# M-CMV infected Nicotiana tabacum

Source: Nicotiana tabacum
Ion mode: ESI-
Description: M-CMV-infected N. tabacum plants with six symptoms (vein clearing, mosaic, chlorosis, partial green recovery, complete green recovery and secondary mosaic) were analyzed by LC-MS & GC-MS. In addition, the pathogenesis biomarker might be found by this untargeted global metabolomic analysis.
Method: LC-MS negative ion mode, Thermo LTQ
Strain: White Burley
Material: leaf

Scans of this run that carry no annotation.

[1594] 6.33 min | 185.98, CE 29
m/z intensidade
168.00 44
166.84 100
165.87 38
154.97 11
153.09 6
148.89 18
148.01 47
146.86 40
145.92 12
140.81 14
135.00 9
124.97 18
123.89 35
122.90 18
121.76 14
116.97 11
115.77 12
92.85 20
91.89 25
90.81 20
89.86 9
88.87 6

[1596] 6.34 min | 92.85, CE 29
m/z intensidade
92.69 100
70.97 1

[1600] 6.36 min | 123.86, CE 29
m/z intensidade
123.87 45
105.88 5
104.76 14
103.80 6
91.89 4
90.72 5
79.54 72
61.68 100
59.80 5

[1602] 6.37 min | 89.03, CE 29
m/z intensidade
88.82 100
70.98 1

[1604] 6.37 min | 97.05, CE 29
m/z intensidade
52.76 100

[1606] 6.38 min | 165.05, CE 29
m/z intensidade
164.91 39
148.89 69
147.04 32
137.96 10
136.84 100
135.84 34
133.78 22
132.92 57
131.76 11
120.84 50
119.81 9
117.92 10
102.83 25
101.91 34
100.85 38
99.79 14
92.85 31
86.90 17
75.78 12
74.73 31
73.78 31
60.74 11

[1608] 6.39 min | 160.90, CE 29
m/z intensidade
161.02 17
142.84 16
132.82 40
132.15 6
130.84 43
129.89 12
128.79 4
116.86 100
115.88 4
114.73 11
112.85 21
100.80 26
98.87 5
96.81 14
88.59 17
86.69 4
82.85 8
72.83 19
70.75 6
58.78 8

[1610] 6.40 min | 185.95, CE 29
m/z intensidade
168.00 44
166.96 100
166.01 40
165.22 10
154.75 14
153.38 10
148.99 12
147.89 40
146.98 51
145.78 10
141.04 20
124.97 20
124.03 34
122.98 14
121.92 18
116.81 7
115.93 15
110.51 7
92.79 18
91.78 25
90.77 15
89.98 8

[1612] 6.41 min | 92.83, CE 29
m/z intensidade
92.82 100
75.90 1
73.88 1

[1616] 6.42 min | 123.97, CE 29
m/z intensidade
123.87 29
104.94 19
103.93 9
91.79 5
90.85 4
79.66 78
61.77 100

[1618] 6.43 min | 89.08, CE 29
m/z intensidade
88.74 100
74.95 1

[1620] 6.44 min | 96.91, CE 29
m/z intensidade
96.60 100
52.76 2
